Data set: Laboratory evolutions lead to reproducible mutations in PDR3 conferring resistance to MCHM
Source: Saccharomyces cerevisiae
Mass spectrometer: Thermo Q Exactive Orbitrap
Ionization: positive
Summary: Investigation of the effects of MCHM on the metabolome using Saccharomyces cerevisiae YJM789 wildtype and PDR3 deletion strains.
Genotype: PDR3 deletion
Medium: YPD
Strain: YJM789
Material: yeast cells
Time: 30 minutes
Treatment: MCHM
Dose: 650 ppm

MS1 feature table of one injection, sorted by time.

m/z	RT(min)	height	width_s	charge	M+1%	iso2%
570.300	2.78	1.0e6	4	-	-	-
306.167	2.78	1.0e6	5	-	-	-
117.075	2.78	9.9e5	4	-	-	-
122.058	2.78	9.4e5	3	-	-	-
682.365	2.78	6.7e5	4	-	-	-
206.619	2.78	4.5e5	3	-	-	-
224.624	2.78	3.2e5	6	-	-	-
360.224	2.78	3.1e5	6	-	-	-
217.635	2.78	2.9e5	4	-	-	-
176.116	2.78	2.2e5	3	-	-	-
138.587	2.79	2.5e6	4	-	-	-
432.221	2.79	2.3e6	4	-	-	-
399.145	2.79	2.0e6	4	-	-	-
262.140	2.79	1.7e6	6	-	-	-
298.097	2.79	1.4e6	4	-	-	-
332.562	2.79	1.3e6	14	2	26	-
102.055	2.79	1.2e6	7	-	-	-
150.090	2.79	1.1e6	4	-	-	-
173.608	2.79	1.1e6	4	-	-	-
129.582	2.79	9.8e5	4	-	-	-
437.207	2.79	9.5e5	4	-	-	-
180.616	2.79	9.0e5	8	-	-	-
157.109	2.79	8.5e5	5	-	-	-
207.627	2.79	8.4e5	2	-	-	-
544.273	2.79	8.3e5	5	-	-	-
164.093	2.79	6.0e5	6	-	-	-
448.236	2.79	5.1e5	4	-	-	-
564.281	2.79	4.8e5	5	-	-	-
275.148	2.79	4.4e5	3	-	-	-
228.596	2.79	4.3e5	6	-	-	-
179.608	2.79	4.0e5	4	-	-	-
171.077	2.79	3.6e5	22	-	-	-
381.846	2.79	3.5e5	3	-	-	-
135.564	2.79	2.5e5	3	-	-	-
276.167	2.81	2.2e6	5	-	-	-
129.576	2.81	2.0e6	4	-	-	-
159.095	2.81	1.9e6	6	-	-	-
146.081	2.81	1.9e6	6	-	-	-
275.172	2.81	1.7e6	5	-	-	-
70.066	2.81	1.5e6	6	-	-	-
115.579	2.81	1.3e6	4	-	-	-
93.572	2.81	1.2e6	4	-	-	-
309.166	2.81	1.2e6	9	-	-	-
528.771	2.81	1.2e6	3	2	63	-
428.200	2.81	1.0e6	3	-	-	-
233.138	2.81	8.7e5	4	-	-	-
114.085	2.81	7.7e5	5	-	-	-
174.100	2.81	7.5e5	3	-	-	-
411.217	2.81	7.2e5	5	2	40	-
237.632	2.81	6.5e5	5	-	-	-
403.699	2.81	6.5e5	5	-	-	-
152.087	2.81	6.1e5	6	-	-	-
244.130	2.81	5.5e5	9	-	-	-
550.764	2.81	5.2e5	3	-	-	-
538.219	2.81	5.2e5	3	-	-	-
358.683	2.81	4.9e5	3	-	-	-
407.209	2.81	4.8e5	4	-	-	-
664.117	2.81	4.0e5	12	-	-	-
307.169	2.81	3.9e5	6	-	-	-
160.103	2.81	3.5e5	3	-	-	-
166.595	2.81	2.8e5	8	-	-	-
430.212	2.82	2.6e6	4	2	44	-
398.209	2.82	2.2e6	4	2	36	-
404.214	2.82	1.9e6	4	-	-	-
143.106	2.82	1.6e6	5	-	-	-
172.090	2.82	1.5e6	4	-	-	-
480.226	2.82	1.5e6	4	2	36	-
142.098	2.82	1.4e6	4	-	-	-
398.166	2.82	8.7e5	3	-	-	-
237.619	2.82	8.4e5	4	-	-	-
457.733	2.82	7.4e5	4	2	62	-
103.073	2.82	7.4e5	4	-	-	-
201.609	2.82	7.4e5	3	-	-	-
329.164	2.82	7.3e5	2	-	-	-
181.594	2.82	6.4e5	5	-	-	-
180.603	2.82	6.4e5	8	-	-	-
125.086	2.82	6.1e5	3	-	-	-
301.661	2.82	5.8e5	4	-	-	-
159.077	2.82	4.4e5	5	-	-	-
286.151	2.82	4.3e5	3	-	-	-
123.586	2.82	3.9e5	3	-	-	-
187.072	2.82	3.4e5	3	-	-	-
217.106	2.82	3.2e5	7	-	-	-
258.145	2.82	3.2e5	6	-	-	-
202.119	2.82	2.7e5	6	-	-	-
147.588	2.83	2.5e6	5	-	-	-
329.182	2.83	2.3e6	4	2	33	-
416.226	2.83	1.5e6	4	-	-	-
394.692	2.83	1.4e6	4	2	40	-
336.670	2.83	1.2e6	5	2	27	-
393.211	2.83	8.5e5	5	-	-	-
188.614	2.83	8.5e5	5	-	-	-
194.601	2.83	8.4e5	4	-	-	-
171.082	2.83	7.8e5	5	-	-	-
224.132	2.83	7.7e5	3	-	-	-
294.168	2.83	7.2e5	5	-	-	-
563.773	2.83	6.2e5	3	-	-	-
214.130	2.83	5.8e5	5	-	-	-
245.125	2.83	5.3e5	4	-	-	-
295.630	2.83	4.9e5	5	-	-	-
